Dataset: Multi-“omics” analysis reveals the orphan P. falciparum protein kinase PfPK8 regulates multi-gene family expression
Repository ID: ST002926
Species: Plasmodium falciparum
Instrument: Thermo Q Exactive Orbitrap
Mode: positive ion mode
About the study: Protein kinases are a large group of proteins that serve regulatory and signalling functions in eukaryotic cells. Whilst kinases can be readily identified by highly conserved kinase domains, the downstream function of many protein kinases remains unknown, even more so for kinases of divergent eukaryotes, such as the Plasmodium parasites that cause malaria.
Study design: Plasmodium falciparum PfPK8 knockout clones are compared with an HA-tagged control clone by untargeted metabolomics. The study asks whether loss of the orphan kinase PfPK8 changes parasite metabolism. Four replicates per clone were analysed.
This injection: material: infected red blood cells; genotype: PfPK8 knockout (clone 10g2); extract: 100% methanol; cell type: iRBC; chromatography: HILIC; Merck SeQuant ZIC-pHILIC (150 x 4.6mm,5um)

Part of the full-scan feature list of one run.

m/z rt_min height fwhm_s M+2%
385.190 6.40 1.2e5 17 -
530.281 6.42 2.8e5 8 -
116.070 6.42 2.5e5 23 -
810.529 6.42 1.3e5 6 -
663.575 6.42 1.2e5 16 -
90.520 6.42 1.2e5 24 -
476.251 6.43 2.1e5 18 -
401.341 6.43 2.0e5 10 -
868.738 6.45 2.5e5 15 -
813.552 6.45 1.5e5 7 -
90.409 6.46 3.2e5 11 -
587.543 6.46 2.5e5 6 -
761.736 6.48 3.4e5 11 -
816.642 6.48 3.0e5 17 -
1128.316 6.48 2.9e5 30 -
1205.326 6.48 2.5e5 13 -
158.154 6.48 1.4e5 10 -
151.096 6.49 5.5e5 34 -
605.548 6.49 5.1e5 71 -
922.783 6.49 3.5e5 71 -
144.982 6.51 1.1e6 133 -
706.592 6.51 1.4e5 10 -
926.814 6.51 1.4e5 7 -
348.773 6.51 1.3e5 10 -
314.280 6.53 1.1e6 31 -
903.819 6.53 3.8e5 66 -
1131.309 6.54 3.1e5 11 -
130.050 6.54 2.9e5 12 -
123.080 6.54 2.8e5 8 -
246.133 6.54 2.6e5 4 -
302.305 6.56 2.9e5 14 -
649.631 6.56 2.2e5 17 -
304.176 6.56 1.4e5 5 -
836.543 6.56 1.3e5 7 -
896.769 6.58 6.9e5 78 -
871.757 6.58 3.8e5 60 -
818.718 6.58 2.8e5 6 -
300.278 6.58 2.3e5 8 -
798.602 6.58 2.3e5 6 -
615.572 6.58 2.1e5 10 -
1203.332 6.58 1.2e5 7 -
763.531 6.59 1.4e5 52 -
834.751 6.59 1.2e5 8 -
1030.805 6.59 1.2e5 21 -
183.101 6.59 1.1e5 6 -
754.538 6.61 2.8e5 3 -
318.167 6.61 1.9e5 13 -
848.769 6.62 9.6e5 81 -
86.066 6.64 3.9e5 15 -
87.511 6.64 3.5e5 9 -
820.737 6.64 2.6e5 5 -
1204.325 6.64 2.5e5 8 -
90.633 6.64 2.4e5 10 -
578.522 6.65 1.9e5 9 -
865.579 6.67 1.8e5 8 -
750.538 6.67 1.8e5 14 -
760.731 6.69 5.8e5 12 -
901.804 6.69 5.0e5 71 -
161.096 6.69 3.3e5 10 -
788.772 6.69 3.2e5 21 -
872.770 6.70 1.2e6 91 -
185.128 6.70 2.2e5 25 -
101.071 6.70 2.0e5 8 -
276.144 6.70 1.6e5 6 -
246.134 6.70 1.5e5 5 -
87.400 6.72 7.6e5 6 -
894.753 6.72 3.5e5 48 -
803.633 6.72 3.3e5 6 -
904.828 6.72 3.0e5 52 -
836.769 6.72 2.4e5 7 -
888.799 6.72 2.1e5 20 -
650.641 6.72 2.0e5 8 -
90.520 6.72 1.9e5 14 -
876.800 6.73 1.3e6 80 -
870.754 6.73 6.0e5 66 -
822.752 6.73 4.8e5 35 -
1055.295 6.73 2.9e5 9 -
926.813 6.73 2.6e5 7 -
87.176 6.73 2.3e5 12 -
678.508 6.73 2.0e5 12 -
838.630 6.73 1.8e5 14 -
898.785 6.75 1.2e6 78 -
875.788 6.75 8.1e5 76 -
873.773 6.75 7.3e5 71 -
846.754 6.75 6.9e5 50 -
850.784 6.75 6.7e5 73 -
144.138 6.75 5.8e5 62 -
223.096 6.75 4.7e5 26 -
788.462 6.75 3.8e5 11 -
862.785 6.75 3.6e5 11 -
761.441 6.75 3.4e5 11 -
213.098 6.75 3.1e5 6 -
192.138 6.75 2.8e5 10 -
1202.336 6.75 2.6e5 12 -
920.767 6.75 2.6e5 10 -
300.278 6.75 2.5e5 4 -
233.914 6.75 2.5e5 5 -
288.289 6.75 2.5e5 11 -
158.154 6.75 2.3e5 5 -
166.086 6.75 1.2e5 14 -
